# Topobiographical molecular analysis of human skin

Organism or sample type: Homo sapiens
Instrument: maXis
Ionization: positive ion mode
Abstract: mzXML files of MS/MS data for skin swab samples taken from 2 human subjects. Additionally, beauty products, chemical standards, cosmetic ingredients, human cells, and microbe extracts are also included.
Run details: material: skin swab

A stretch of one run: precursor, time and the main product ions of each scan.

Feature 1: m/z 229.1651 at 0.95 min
105.032:20 109.101:20 110.075:14 116.070:89 117.076:20 118.087:49 147.114:14 149.058:34 155.117:21 183.113:100 183.152:21 186.097:15 200.101:15 227.088:17

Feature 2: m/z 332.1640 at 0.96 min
105.033:25 105.922:5 127.049:4 132.077:5 149.059:100 150.062:10 150.084:5 152.076:5 156.082:5 188.074:6 215.143:4 228.014:5 235.997:4 317.120:6

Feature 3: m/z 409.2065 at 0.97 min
118.065:9 133.086:7 143.073:11 146.058:22 146.080:8 151.092:8 182.091:8 188.070:55 205.098:100 206.102:19 263.133:7 272.054:18 290.097:8 390.193:7

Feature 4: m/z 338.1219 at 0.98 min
118.067:17 118.093:16 132.084:16 146.055:18 167.067:17 185.079:23 188.070:100 205.098:38 206.092:23 209.108:16 215.018:18 244.083:17 275.126:18 278.969:16

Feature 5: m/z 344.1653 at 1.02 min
105.033:26 106.035:4 107.036:3 127.108:4 129.106:4 163.075:100 164.079:15 165.081:5 170.049:3 180.990:4 257.145:4 269.143:3 314.154:4 325.303:4

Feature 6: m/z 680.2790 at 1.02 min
110.071:5 188.069:10 205.092:6 223.090:6 261.056:4 326.117:5 337.104:72 338.107:17 365.135:100 366.136:18 367.137:8 394.115:5 479.138:5 638.350:5

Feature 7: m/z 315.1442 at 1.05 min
105.033:37 118.089:6 124.965:7 130.061:7 149.059:100 150.061:21 177.087:6 181.060:7 238.978:6 254.097:8 285.277:6 295.117:7 295.158:7 305.141:6

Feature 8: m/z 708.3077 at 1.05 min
164.084:6 205.099:6 299.099:6 303.091:6 309.956:6 365.135:100 366.141:51 367.139:11 368.169:6 392.061:6 451.198:6 542.111:7 660.927:6 699.474:7

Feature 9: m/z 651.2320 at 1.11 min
160.994:8 188.072:8 222.045:8 249.044:7 282.968:9 337.105:100 337.161:8 338.111:20 339.121:8 373.053:8 392.144:7 492.143:7 580.000:7 608.568:7

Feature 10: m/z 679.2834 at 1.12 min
105.038:6 188.069:7 262.156:6 335.174:6 337.101:47 338.103:13 339.112:12 362.040:7 363.214:6 365.136:100 366.143:27 367.129:10 473.103:7 533.998:6

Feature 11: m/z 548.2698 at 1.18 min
118.065:17 130.062:7 132.083:9 141.060:5 144.080:9 146.059:42 147.058:13 170.060:7 188.070:76 189.074:11 205.097:100 206.098:18 293.173:5 337.103:14

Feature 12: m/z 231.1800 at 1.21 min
103.076:11 105.034:15 116.070:100 117.070:17 118.084:16 142.960:10 173.079:11 176.057:11 178.996:15 183.113:34 211.109:18 213.077:10 229.117:33 229.152:39

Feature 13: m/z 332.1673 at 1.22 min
105.032:41 138.135:6 143.120:6 146.056:5 147.989:6 149.061:100 150.064:12 170.072:7 175.034:10 175.108:6 185.163:6 203.102:7 304.103:6 309.012:6

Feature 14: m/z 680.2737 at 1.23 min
337.105:44 338.106:18 339.109:5 365.135:100 366.137:21 367.142:5 368.144:5 449.109:3 636.231:3

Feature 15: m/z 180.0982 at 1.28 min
91.039:52 101.947:44 105.066:46 126.098:35 133.060:35 141.957:87 143.106:69 155.067:44 159.087:43 159.968:83 171.086:41 173.083:35 178.168:41 180.095:100

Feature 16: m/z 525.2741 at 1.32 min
110.075:11 136.083:8 149.056:8 186.969:10 261.146:8 265.016:9 354.086:9 365.137:100 366.141:10 367.148:11 388.855:9 391.199:8 474.224:8 523.243:8

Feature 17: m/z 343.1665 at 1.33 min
105.033:29 106.034:7 115.073:4 136.075:4 137.067:4 138.023:5 163.075:100 164.077:10 165.078:10 168.992:4 183.099:35 184.102:9 257.148:4 335.214:4

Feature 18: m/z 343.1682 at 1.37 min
104.852:5 105.034:46 106.036:8 119.011:4 136.076:5 163.075:100 164.079:15 183.099:36 184.106:3 185.103:5 221.114:4 231.092:4 248.132:3 317.096:4

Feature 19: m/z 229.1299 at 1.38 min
95.084:5 114.095:5 116.071:62 117.073:13 118.087:31 125.096:5 145.192:6 145.955:5 163.939:5 164.948:7 183.112:100 184.118:27 187.121:7 211.104:7

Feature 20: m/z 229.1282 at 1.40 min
95.086:7 105.032:15 111.080:10 116.070:100 118.086:34 138.092:11 141.961:8 149.060:27 155.117:8 167.070:7 175.122:7 183.111:95 184.112:21 209.076:7

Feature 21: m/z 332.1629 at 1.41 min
105.033:20 107.040:5 125.096:5 149.059:100 150.062:14 156.082:4 185.163:4 187.110:5 204.140:4 217.119:11 230.105:5 247.012:4 247.957:5 314.213:4

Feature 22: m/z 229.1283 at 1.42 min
105.032:9 114.092:6 116.070:100 118.086:33 132.101:12 145.928:6 147.026:6 149.058:16 183.113:74 186.991:7 193.122:6 195.105:11 211.106:13 220.103:7

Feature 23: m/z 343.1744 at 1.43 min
105.033:47 148.074:4 163.075:100 164.079:18 181.084:9 182.084:7 183.099:34 185.114:4 215.058:5 271.107:6 315.109:4 328.135:4 334.188:5 341.161:5

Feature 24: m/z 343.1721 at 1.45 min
105.034:38 106.036:9 147.115:5 163.076:100 163.145:5 164.079:28 167.113:5 172.145:4 181.083:4 182.091:5 183.099:25 184.104:4 209.091:5 225.105:5

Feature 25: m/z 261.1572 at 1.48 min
125.094:6 130.049:22 132.102:100 133.104:9 144.082:4 150.060:7 157.070:4 175.113:4 198.113:36 199.114:5 243.133:6 244.118:41 245.089:14 246.133:4

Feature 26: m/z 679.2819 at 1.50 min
150.060:6 240.089:6 241.098:7 263.042:6 337.102:68 338.110:22 339.111:8 365.137:100 366.138:26 367.146:12 382.121:6 432.805:8 434.171:6 677.039:7

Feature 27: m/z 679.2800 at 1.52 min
105.034:5 108.958:6 110.069:6 308.009:6 337.037:6 337.103:59 338.109:7 345.141:6 355.971:6 365.136:100 366.133:19 527.909:6 584.246:6 624.619:7

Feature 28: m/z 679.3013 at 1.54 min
163.069:4 184.012:5 295.141:5 337.102:56 338.106:15 365.077:5 365.136:100 366.137:28 367.137:8 423.233:5 486.890:6 510.552:5 585.145:5 617.977:7

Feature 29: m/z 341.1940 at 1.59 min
105.032:28 106.036:5 110.069:5 163.076:100 164.082:8 181.082:7 183.100:5 223.090:5 279.108:5 303.032:5 305.179:5 313.076:6 338.166:5 339.109:14

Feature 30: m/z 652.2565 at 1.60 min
143.108:6 159.102:7 225.105:6 254.043:6 268.156:6 337.103:100 338.108:24 339.112:7 348.062:6 365.139:16 403.838:7 471.038:6 480.698:6 567.636:6
